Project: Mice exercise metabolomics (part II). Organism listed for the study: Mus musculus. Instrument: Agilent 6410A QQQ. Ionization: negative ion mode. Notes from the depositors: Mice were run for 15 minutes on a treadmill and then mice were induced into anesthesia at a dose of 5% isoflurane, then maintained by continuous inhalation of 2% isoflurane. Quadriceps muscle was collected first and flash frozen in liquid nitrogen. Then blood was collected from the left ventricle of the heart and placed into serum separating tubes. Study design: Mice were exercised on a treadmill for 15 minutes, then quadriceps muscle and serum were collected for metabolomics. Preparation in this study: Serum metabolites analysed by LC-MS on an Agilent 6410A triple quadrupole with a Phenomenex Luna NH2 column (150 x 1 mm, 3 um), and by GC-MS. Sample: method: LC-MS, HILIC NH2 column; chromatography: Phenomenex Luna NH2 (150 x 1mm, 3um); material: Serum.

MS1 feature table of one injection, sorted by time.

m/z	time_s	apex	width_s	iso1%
210.940	818	1.6e3	4	-
195.820	819	2.9e3	5	-
160.851	819	2.2e3	5	-
138.947	819	1.4e3	9	-
132.038	819	1.2e3	5	-
59.019	820	1.9e3	5	-
143.108	823	9.5e2	8	-
134.896	824	2.4e3	54	-
261.057	824	2.1e3	6	-
171.142	824	1.0e3	17	-
489.277	824	1.0e3	6	-
208.937	825	2.5e3	28	-
210.931	825	2.1e3	31	-
132.033	825	1.0e3	15	-
288.909	825	9.4e2	16	-
331.109	827	1.2e3	28	-
263.054	827	1.1e3	9	-
164.839	827	8.7e2	29	-
329.092	827	8.5e2	13	-
232.927	828	2.7e3	24	-
154.940	828	2.4e3	7	-
160.843	828	2.2e3	10	-
274.057	828	1.9e3	12	21
325.021	829	2.7e3	61	-
162.840	829	2.4e3	15	-
623.353	829	2.4e3	10	31
339.037	829	1.8e3	41	-
248.049	830	1.9e3	8	-
327.023	830	1.1e3	10	-
156.993	831	1.2e3	8	-
345.091	832	1.6e3	49	21
261.059	833	2.0e3	32	-
236.865	833	1.9e3	9	-
197.811	834	4.2e3	31	-
263.057	834	8.5e2	15	-
199.807	835	2.0e3	44	-
162.841	835	1.9e3	78	-
256.239	836	1.1e3	40	-
341.033	839	9.0e2	29	-
283.267	840	2.2e3	37	26
218.038	841	1.0e3	7	-
182.060	841	9.4e2	11	-
285.104	842	1.1e3	34	-
115.078	842	1.0e3	30	-
168.045	843	2.9e3	14	-
96.972	843	9.8e2	11	-
225.101	845	1.5e3	57	-
242.084	845	1.2e3	12	-
136.937	845	1.1e3	39	-
489.278	845	9.8e2	31	-
182.064	846	1.1e3	6	-
141.019	847	1.3e3	31	-
136.894	848	9.2e2	34	-
92.932	848	8.8e2	71	-
196.927	848	8.6e2	26	-
156.919	849	1.3e3	14	-
489.286	849	9.2e2	9	-
173.007	851	9.9e2	8	-
595.321	852	3.1e3	13	42
230.846	852	1.1e3	33	-
207.073	853	4.3e3	34	-
154.918	854	4.1e3	24	-
59.017	854	3.4e3	39	-
212.876	854	8.8e2	70	-
225.104	855	1.3e3	7	-
345.098	855	9.0e2	14	-
171.142	856	1.0e3	42	-
115.081	856	8.8e2	7	-
156.994	858	2.1e3	23	-
304.781	858	9.1e2	18	-
193.057	858	8.8e2	37	-
114.926	860	1.1e3	9	-
60.994	862	2.2e3	9	-
283.265	862	1.9e3	6	-
248.976	863	4.2e3	23	-
108.903	863	1.6e3	15	-
208.934	863	1.2e3	9	-
160.844	864	1.7e3	99	-
171.139	864	1.0e3	9	-
206.871	864	9.0e2	55	-
94.982	864	8.8e2	23	-
143.109	865	9.1e2	8	-
433.298	866	1.0e3	104	-
196.926	867	1.1e3	11	-
208.074	867	8.9e2	56	-
192.958	868	8.9e2	13	-
114.983	869	1.2e3	30	-
115.079	869	9.4e2	31	-
283.267	870	2.0e3	93	-
255.079	870	1.9e3	10	-
445.055	870	1.8e3	9	-
188.908	870	1.4e3	8	-
156.992	871	2.4e3	25	-
238.862	871	1.4e3	22	-
230.849	871	1.3e3	21	-
176.048	871	1.3e3	56	-
386.729	871	9.8e2	32	-
276.858	871	8.5e2	9	-
59.017	872	4.1e3	72	-
387.120	872	2.8e3	9	-
425.075	872	1.5e3	12	-
263.051	872	9.7e2	27	-
173.007	872	8.9e2	10	-
228.849	874	1.8e3	52	-
238.865	874	1.5e3	9	-
248.048	875	1.1e3	24	-
220.890	876	2.3e3	77	-
110.901	877	2.2e3	25	-
172.883	877	1.3e3	46	-
302.784	877	1.3e3	30	-
143.111	878	1.2e3	30	-
141.018	878	1.1e3	10	-
489.281	878	1.0e3	23	-
320.752	878	8.7e2	54	-
116.963	879	2.0e3	56	-
138.943	879	1.6e3	5	-
136.897	879	9.0e2	16	-
140.014	880	4.2e3	10	-
154.946	880	2.9e3	60	-
286.912	880	1.1e3	22	-
78.961	881	1.2e3	9	-
199.805	881	1.1e3	5	-
213.945	881	9.9e2	9	-
312.793	882	2.0e3	40	-
92.932	882	1.0e3	13	-
134.932	883	1.5e3	41	-
176.051	883	9.9e2	6	-
250.984	884	8.8e2	12	-
60.996	885	2.3e3	96	-
116.966	885	1.8e3	7	-
172.887	885	9.0e2	9	-
294.824	886	1.6e3	61	-
366.762	886	1.1e3	42	-
188.906	887	1.5e3	17	-
72.974	887	1.4e3	7	-
225.103	887	1.2e3	7	-
136.937	887	1.1e3	39	-
141.020	887	9.7e2	30	-
310.796	889	2.8e3	44	-
116.964	889	2.1e3	50	-
72.973	889	1.2e3	74	-
384.731	889	1.1e3	36	-
168.917	889	8.5e2	12	-
292.830	890	1.4e3	45	-
176.047	890	1.3e3	19	-
322.750	890	9.2e2	10	-
270.853	890	8.7e2	21	-
239.038	891	1.6e3	9	-
276.992	891	1.3e3	8	-
124.010	891	1.1e3	24	-
132.996	891	8.6e2	26	-
138.944	892	1.6e3	73	-
261.059	892	1.5e3	51	-
198.909	892	1.2e3	65	-
220.887	893	2.2e3	10	-
108.904	893	1.8e3	73	-
368.758	893	1.2e3	47	-
168.916	893	9.1e2	33	-
132.941	894	2.7e3	41	-
238.862	894	1.8e3	22	-
172.883	894	1.0e3	17	-
156.993	895	3.0e3	38	-
304.780	895	1.6e3	51	-
114.929	895	1.3e3	69	-
114.980	896	1.7e3	16	-
196.925	896	1.2e3	5	-
192.961	897	9.5e2	18	-
210.924	898	1.1e3	30	-
232.925	900	2.0e3	27	-
339.036	900	1.2e3	35	-
302.784	900	9.5e2	34	-
230.850	901	1.4e3	17	-
156.918	901	1.1e3	12	-
310.798	902	2.4e3	12	-
238.864	902	1.6e3	14	-
263.055	902	9.3e2	4	-
325.022	903	1.8e3	27	33
246.817	903	8.8e2	24	-
132.942	904	2.6e3	14	-
312.795	904	1.5e3	12	-
112.900	904	1.2e3	13	-
157.126	905	2.1e3	122	-
110.903	905	1.9e3	51	-
188.908	905	1.4e3	23	-
172.885	906	8.9e2	52	-
114.931	907	1.1e3	5	-
225.100	908	1.1e3	31	-
327.024	909	9.4e2	9	-
380.012	910	1.9e3	14	-
489.279	910	1.5e3	33	-
491.900	911	2.6e3	16	17
401.994	911	2.6e3	14	25
546.211	911	1.9e3	8	72
1093.417	911	1.2e3	8	63
366.022	911	1.2e3	7	-
635.357	911	9.1e2	57	44
258.923	911	9.0e2	17	-
531.850	911	8.8e2	16	-
689.075	912	3.2e3	10	32
288.070	912	2.1e3	17	-
